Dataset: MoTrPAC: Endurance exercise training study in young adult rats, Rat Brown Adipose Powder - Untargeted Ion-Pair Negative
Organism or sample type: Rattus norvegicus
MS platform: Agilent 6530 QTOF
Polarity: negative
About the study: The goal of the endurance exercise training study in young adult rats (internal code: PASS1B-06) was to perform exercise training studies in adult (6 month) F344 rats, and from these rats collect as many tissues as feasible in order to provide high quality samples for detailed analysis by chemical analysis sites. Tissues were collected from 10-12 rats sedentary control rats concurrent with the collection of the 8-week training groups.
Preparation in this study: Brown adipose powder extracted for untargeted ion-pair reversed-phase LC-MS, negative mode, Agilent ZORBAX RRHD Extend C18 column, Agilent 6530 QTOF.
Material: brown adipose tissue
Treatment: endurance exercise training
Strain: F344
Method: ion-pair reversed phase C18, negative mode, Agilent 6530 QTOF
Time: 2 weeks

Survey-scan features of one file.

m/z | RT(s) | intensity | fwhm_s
807.049 | 809 | 3.9e3 | 27
495.011 | 809 | 3.6e3 | 32
847.052 | 809 | 3.3e3 | 46
477.008 | 809 | 3.2e3 | 17
827.056 | 809 | 3.2e3 | 23
700.046 | 809 | 3.1e3 | 19
706.049 | 809 | 2.9e3 | 18
688.037 | 809 | 2.9e3 | 33
879.056 | 809 | 2.3e3 | 29
451.004 | 809 | 2.2e3 | 15
718.052 | 809 | 2.2e3 | 7
719.034 | 810 | 5.3e3 | 38
679.035 | 810 | 5.2e3 | 16
655.035 | 810 | 5.0e3 | 34
667.030 | 810 | 4.8e3 | 29
593.023 | 810 | 4.3e3 | 24
805.047 | 810 | 4.1e3 | 48
821.048 | 810 | 3.8e3 | 43
833.052 | 810 | 3.4e3 | 33
825.056 | 810 | 3.2e3 | 43
509.010 | 810 | 3.0e3 | 21
586.022 | 810 | 2.6e3 | 25
588.030 | 810 | 2.6e3 | 25
590.028 | 810 | 2.3e3 | 22
592.032 | 810 | 2.2e3 | 15
838.061 | 810 | 2.0e3 | 16
701.035 | 811 | 6.1e3 | 47
683.034 | 811 | 6.0e3 | 44
713.032 | 811 | 5.5e3 | 49
729.038 | 811 | 5.3e3 | 51
751.042 | 811 | 5.3e3 | 35
737.043 | 811 | 5.1e3 | 42
689.036 | 811 | 4.9e3 | 52
653.029 | 811 | 4.2e3 | 31
781.048 | 811 | 4.2e3 | 42
801.050 | 811 | 3.9e3 | 43
811.051 | 811 | 3.7e3 | 49
728.043 | 811 | 3.6e3 | 23
658.042 | 811 | 3.4e3 | 37
829.051 | 811 | 3.4e3 | 29
867.056 | 811 | 2.8e3 | 47
624.036 | 811 | 2.8e3 | 29
750.053 | 811 | 2.6e3 | 46
877.058 | 811 | 2.5e3 | 42
853.057 | 811 | 2.5e3 | 25
481.009 | 811 | 2.3e3 | 7
776.055 | 811 | 2.2e3 | 9
316.921 | 812 | 9.6e3 | 54
637.024 | 812 | 5.9e3 | 49
705.036 | 812 | 5.6e3 | 49
635.023 | 812 | 5.2e3 | 21
723.038 | 812 | 5.1e3 | 53
791.044 | 812 | 4.6e3 | 49
769.045 | 812 | 4.5e3 | 52
795.046 | 812 | 4.3e3 | 15
809.049 | 812 | 3.8e3 | 38
507.012 | 812 | 3.7e3 | 39
716.044 | 812 | 3.6e3 | 42
708.043 | 812 | 3.4e3 | 37
684.036 | 812 | 3.3e3 | 17
756.049 | 812 | 3.3e3 | 37
692.045 | 812 | 3.3e3 | 46
634.028 | 812 | 3.0e3 | 36
608.036 | 812 | 3.0e3 | 41
584.028 | 812 | 2.8e3 | 25
824.058 | 812 | 2.3e3 | 25
846.060 | 812 | 2.1e3 | 38
733.039 | 813 | 6.3e3 | 38
587.019 | 813 | 6.1e3 | 34
695.033 | 813 | 5.7e3 | 39
631.026 | 813 | 5.4e3 | 55
663.029 | 813 | 5.4e3 | 48
747.042 | 813 | 5.2e3 | 48
717.037 | 813 | 4.4e3 | 57
551.016 | 813 | 3.9e3 | 14
646.036 | 813 | 3.8e3 | 37
837.057 | 813 | 3.7e3 | 23
686.045 | 813 | 3.3e3 | 37
660.042 | 813 | 3.3e3 | 41
712.043 | 813 | 3.2e3 | 33
682.036 | 813 | 2.9e3 | 26
778.048 | 813 | 2.9e3 | 33
600.025 | 813 | 2.9e3 | 53
598.029 | 813 | 2.8e3 | 19
764.047 | 813 | 2.7e3 | 42
768.054 | 813 | 2.7e3 | 43
457.000 | 813 | 2.5e3 | 8
487.007 | 813 | 2.4e3 | 19
562.028 | 813 | 2.2e3 | 8
651.029 | 814 | 6.4e3 | 44
675.034 | 814 | 5.7e3 | 53
725.038 | 814 | 5.4e3 | 43
757.042 | 814 | 5.4e3 | 40
687.031 | 814 | 5.2e3 | 41
779.047 | 814 | 5.2e3 | 38
739.040 | 814 | 5.2e3 | 46
775.045 | 814 | 4.4e3 | 49
623.019 | 814 | 4.3e3 | 28
815.049 | 814 | 4.0e3 | 49
648.033 | 814 | 3.5e3 | 22
644.038 | 814 | 3.2e3 | 46
831.056 | 814 | 3.2e3 | 47
501.004 | 814 | 3.1e3 | 13
610.032 | 814 | 3.0e3 | 20
808.058 | 814 | 2.4e3 | 24
425.004 | 814 | 2.3e3 | 40
467.007 | 814 | 2.2e3 | 14
633.032 | 815 | 6.7e3 | 45
715.039 | 815 | 6.0e3 | 44
759.040 | 815 | 5.4e3 | 38
761.045 | 815 | 5.4e3 | 44
510.130 | 815 | 4.5e3 | 4
799.050 | 815 | 4.1e3 | 48
621.025 | 815 | 4.0e3 | 22
704.045 | 815 | 3.3e3 | 43
774.050 | 815 | 3.1e3 | 46
672.043 | 815 | 3.1e3 | 34
670.035 | 815 | 3.0e3 | 32
746.040 | 815 | 2.9e3 | 23
826.039 | 815 | 2.9e3 | 34
786.055 | 815 | 2.7e3 | 50
736.047 | 815 | 2.6e3 | 36
865.060 | 815 | 2.4e3 | 16
879.067 | 815 | 2.2e3 | 16
875.064 | 815 | 2.1e3 | 17
449.003 | 815 | 2.0e3 | 8
661.033 | 816 | 5.5e3 | 53
787.049 | 816 | 5.2e3 | 40
793.048 | 816 | 4.0e3 | 46
532.112 | 816 | 3.7e3 | 4
742.045 | 816 | 3.7e3 | 31
630.033 | 816 | 3.6e3 | 46
575.019 | 816 | 3.4e3 | 19
738.047 | 816 | 3.3e3 | 34
746.046 | 816 | 2.8e3 | 26
828.061 | 816 | 2.4e3 | 30
570.015 | 816 | 2.3e3 | 15
727.034 | 817 | 5.7e3 | 55
699.030 | 817 | 5.0e3 | 59
777.041 | 817 | 4.7e3 | 43
611.021 | 817 | 4.1e3 | 17
690.044 | 817 | 3.9e3 | 46
726.046 | 817 | 3.3e3 | 37
694.043 | 817 | 3.2e3 | 40
718.046 | 817 | 3.0e3 | 33
654.049 | 817 | 2.6e3 | 12
664.355 | 817 | 2.2e3 | 6
649.021 | 818 | 5.1e3 | 22
743.042 | 818 | 5.1e3 | 26
773.044 | 818 | 4.6e3 | 45
731.035 | 818 | 4.4e3 | 51
617.017 | 818 | 4.3e3 | 17
559.017 | 818 | 4.1e3 | 10
722.047 | 818 | 3.9e3 | 41
626.035 | 818 | 3.6e3 | 51
652.033 | 818 | 3.4e3 | 22
724.045 | 818 | 3.2e3 | 46
698.054 | 818 | 3.1e3 | 8
760.047 | 818 | 3.0e3 | 34
584.019 | 818 | 2.3e3 | 15
445.199 | 819 | 5.2e3 | 4
681.028 | 819 | 5.1e3 | 51
758.046 | 819 | 3.3e3 | 48
770.052 | 819 | 3.2e3 | 43
680.041 | 819 | 2.8e3 | 45
529.008 | 819 | 2.6e3 | 13
602.020 | 819 | 2.6e3 | 25
792.049 | 819 | 2.5e3 | 54
810.053 | 819 | 2.4e3 | 37
822.055 | 819 | 2.4e3 | 42
711.038 | 820 | 5.9e3 | 45
605.013 | 820 | 5.5e3 | 23
430.292 | 820 | 4.0e3 | 6
642.042 | 820 | 3.6e3 | 43
720.045 | 820 | 3.3e3 | 43
545.010 | 820 | 3.3e3 | 8
740.046 | 820 | 3.2e3 | 45
730.047 | 820 | 3.2e3 | 27
674.044 | 820 | 3.1e3 | 22
776.049 | 820 | 2.9e3 | 22
804.054 | 820 | 2.9e3 | 43
782.056 | 820 | 2.6e3 | 32
784.060 | 820 | 2.5e3 | 18
700.044 | 820 | 2.5e3 | 8
493.002 | 820 | 2.4e3 | 21
608.025 | 820 | 2.2e3 | 6
859.070 | 820 | 2.0e3 | 11
996.741 | 821 | 9.6e3 | 44
1081.719 | 821 | 8.6e3 | 49
362.158 | 821 | 8.2e3 | 5
1166.696 | 821 | 6.6e3 | 52
359.185 | 821 | 4.7e3 | 5
685.034 | 821 | 4.7e3 | 31
696.038 | 821 | 3.6e3 | 39
597.014 | 821 | 3.5e3 | 13
666.032 | 821 | 3.5e3 | 24
604.022 | 821 | 2.5e3 | 10
802.048 | 821 | 2.5e3 | 26
818.058 | 821 | 2.4e3 | 47
480.999 | 821 | 2.3e3 | 10
714.039 | 822 | 3.4e3 | 34
551.008 | 822 | 3.3e3 | 18
728.042 | 822 | 3.2e3 | 17
666.042 | 822 | 3.2e3 | 35
702.043 | 822 | 2.9e3 | 11
474.999 | 822 | 2.8e3 | 17
833.060 | 822 | 2.7e3 | 14
505.003 | 822 | 2.4e3 | 15
812.034 | 822 | 2.4e3 | 7
459.091 | 822 | 2.4e3 | 4
798.055 | 822 | 2.3e3 | 44
548.007 | 822 | 2.0e3 | 6
725.035 | 823 | 5.0e3 | 14
500.252 | 823 | 3.7e3 | 4
744.045 | 823 | 3.0e3 | 39
752.046 | 823 | 2.9e3 | 17
772.052 | 823 | 2.6e3 | 17
838.067 | 823 | 2.0e3 | 20
662.033 | 824 | 3.1e3 | 20
834.057 | 824 | 3.1e3 | 45
688.046 | 824 | 3.0e3 | 31
807.056 | 824 | 2.9e3 | 16
814.055 | 824 | 2.4e3 | 19
836.059 | 824 | 2.4e3 | 45
525.003 | 824 | 2.4e3 | 7
537.343 | 825 | 1.0e4 | 6
685.023 | 825 | 3.0e3 | 15
758.054 | 825 | 3.0e3 | 14
660.029 | 825 | 2.9e3 | 14
577.011 | 825 | 2.8e3 | 16
788.061 | 825 | 2.7e3 | 7
686.036 | 825 | 2.5e3 | 10
352.245 | 825 | 2.2e3 | 43
848.072 | 825 | 2.1e3 | 21
824.053 | 825 | 2.1e3 | 18
231.943 | 826 | 6.5e3 | 97
673.021 | 826 | 3.8e3 | 14
280.159 | 826 | 3.1e3 | 74
559.008 | 826 | 3.0e3 | 12
656.045 | 826 | 2.9e3 | 17
642.030 | 826 | 2.6e3 | 10
806.054 | 826 | 2.3e3 | 44
143.991 | 826 | 2.3e3 | 10
954.051 | 826 | 2.1e3 | 37
838.542 | 827 | 1.1e4 | 5
525.343 | 827 | 6.2e3 | 5
796.496 | 827 | 5.6e3 | 5
141.017 | 827 | 4.7e3 | 6
515.314 | 827 | 4.6e3 | 4
621.361 | 827 | 4.5e3 | 5
782.480 | 827 | 4.1e3 | 5
581.015 | 827 | 3.2e3 | 8
445.304 | 827 | 2.8e3 | 4
712.412 | 827 | 2.7e3 | 7
854.059 | 827 | 2.6e3 | 35
549.010 | 827 | 2.3e3 | 15
820.050 | 827 | 2.2e3 | 44
700.035 | 827 | 2.1e3 | 15
868.064 | 828 | 5.1e3 | 57
639.021 | 828 | 3.2e3 | 14
778.051 | 828 | 2.4e3 | 14
841.044 | 828 | 2.2e3 | 18
798.043 | 828 | 2.1e3 | 14
858.062 | 828 | 2.0e3 | 33
836.048 | 828 | 2.0e3 | 14
323.186 | 829 | 4.2e3 | 5
682.029 | 829 | 2.9e3 | 15
734.045 | 829 | 2.7e3 | 18
766.051 | 829 | 2.7e3 | 10
519.003 | 829 | 2.6e3 | 13
539.005 | 829 | 2.2e3 | 14
808.060 | 829 | 2.1e3 | 15
510.269 | 829 | 2.1e3 | 4
964.268 | 830 | 4.3e3 | 7
1038.020 | 830 | 3.5e3 | 57
816.056 | 830 | 2.9e3 | 37
473.220 | 830 | 2.4e3 | 17
812.037 | 830 | 2.3e3 | 12
839.051 | 830 | 2.2e3 | 13
558.326 | 830 | 2.2e3 | 4
910.998 | 830 | 2.1e3 | 10
762.043 | 830 | 2.0e3 | 14
496.304 | 831 | 6.6e3 | 6
988.268 | 831 | 5.4e3 | 7
756.043 | 831 | 3.1e3 | 12
484.276 | 831 | 2.8e3 | 21
790.049 | 831 | 2.7e3 | 46
694.033 | 831 | 2.5e3 | 13
712.034 | 831 | 2.4e3 | 11
788.052 | 832 | 2.9e3 | 10
646.024 | 832 | 2.2e3 | 21
664.026 | 832 | 2.2e3 | 8
754.040 | 832 | 2.0e3 | 7
794.041 | 833 | 2.0e3 | 11
1166.695 | 834 | 7.4e3 | 12
492.256 | 834 | 5.1e3 | 5
1109.058 | 834 | 2.2e3 | 10
911.763 | 835 | 1.0e4 | 14
426.261 | 835 | 3.6e3 | 5
708.038 | 835 | 2.4e3 | 7
1145.054 | 836 | 2.1e3 | 15
499.287 | 837 | 5.0e3 | 5
953.044 | 837 | 3.7e3 | 69
389.309 | 837 | 3.4e3 | 18
1101.045 | 837 | 2.3e3 | 12
985.019 | 837 | 2.1e3 | 12
1167.056 | 837 | 2.1e3 | 18
1111.055 | 837 | 2.0e3 | 11
411.249 | 838 | 9.2e3 | 5
468.260 | 838 | 7.5e3 | 6
498.291 | 838 | 5.3e3 | 5
572.311 | 838 | 2.6e3 | 17
1159.059 | 838 | 2.5e3 | 9
1157.060 | 838 | 2.4e3 | 15
1183.060 | 838 | 2.4e3 | 12
1121.056 | 838 | 2.2e3 | 13
1107.054 | 838 | 2.2e3 | 14
1170.058 | 838 | 2.1e3 | 9
1039.033 | 838 | 2.1e3 | 29
1151.057 | 838 | 2.1e3 | 16
1073.054 | 838 | 2.1e3 | 5
1009.043 | 838 | 2.0e3 | 5
1123.002 | 839 | 3.6e3 | 54
1077.047 | 839 | 2.3e3 | 10
1179.052 | 839 | 2.3e3 | 13
1085.061 | 839 | 2.3e3 | 13
1031.046 | 839 | 2.1e3 | 6
1187.058 | 839 | 2.1e3 | 13
1049.044 | 839 | 2.1e3 | 6
1067.049 | 839 | 2.1e3 | 14
1143.058 | 839 | 2.0e3 | 8
1135.060 | 839 | 2.0e3 | 11
1043.046 | 841 | 2.1e3 | 10
1166.655 | 842 | 7.5e3 | 9
983.965 | 843 | 5.9e3 | 42
1150.028 | 843 | 2.3e3 | 9
395.133 | 843 | 2.0e3 | 30
726.996 | 843 | 2.0e3 | 18
1133.014 | 844 | 2.9e3 | 9
62.988 | 844 | 2.1e3 | 28
1183.006 | 845 | 3.3e3 | 7
1051.004 | 845 | 2.6e3 | 10
581.243 | 845 | 2.0e3 | 6
130.940 | 846 | 1.0e4 | 45
231.934 | 846 | 7.2e3 | 37
1167.014 | 846 | 3.2e3 | 8
1151.007 | 846 | 3.1e3 | 35
1187.022 | 846 | 3.1e3 | 9
990.241 | 846 | 3.0e3 | 5
954.012 | 846 | 2.4e3 | 13
910.975 | 846 | 2.0e3 | 7
911.722 | 847 | 1.1e4 | 18
316.908 | 847 | 6.1e3 | 32
471.243 | 847 | 5.9e3 | 20
1041.005 | 847 | 3.1e3 | 11
1063.007 | 847 | 2.5e3 | 10
1146.023 | 847 | 2.2e3 | 9
992.989 | 847 | 2.2e3 | 43
1162.026 | 847 | 2.1e3 | 12
1028.021 | 847 | 2.0e3 | 9
1195.013 | 848 | 3.2e3 | 16
1175.024 | 848 | 2.9e3 | 9
1083.017 | 848 | 2.9e3 | 9
1125.009 | 848 | 2.6e3 | 10
995.004 | 848 | 2.3e3 | 10
143.986 | 848 | 2.2e3 | 45
1117.004 | 849 | 3.8e3 | 31
1056.021 | 849 | 2.5e3 | 10
1068.026 | 849 | 2.5e3 | 10
1110.024 | 849 | 2.3e3 | 10
1050.023 | 849 | 2.0e3 | 10
1004.011 | 849 | 2.0e3 | 12
1081.669 | 850 | 9.9e3 | 18
1122.974 | 850 | 4.7e3 | 24
1187.002 | 850 | 4.0e3 | 25
1181.002 | 850 | 3.7e3 | 27
1129.014 | 850 | 3.1e3 | 13
1004.996 | 850 | 2.4e3 | 31
1070.015 | 850 | 2.1e3 | 15
1001.004 | 850 | 2.1e3 | 8
942.993 | 850 | 2.1e3 | 23
1086.009 | 850 | 2.0e3 | 9
868.023 | 851 | 4.1e3 | 20
1074.998 | 851 | 3.4e3 | 29
1096.996 | 851 | 3.1e3 | 27
1010.995 | 851 | 3.1e3 | 31
467.266 | 851 | 3.0e3 | 17
1078.994 | 851 | 2.9e3 | 28
1024.991 | 851 | 2.8e3 | 33
1066.991 | 851 | 2.8e3 | 32
1061.001 | 851 | 2.7e3 | 36
295.124 | 851 | 2.6e3 | 16
1034.997 | 851 | 2.5e3 | 25
1008.997 | 851 | 2.3e3 | 32
978.989 | 851 | 2.2e3 | 20
1166.643 | 852 | 8.3e3 | 18
1016.253 | 852 | 6.2e3 | 5
1146.995 | 852 | 3.7e3 | 30
1121.002 | 852 | 3.6e3 | 32
1189.005 | 852 | 3.3e3 | 22
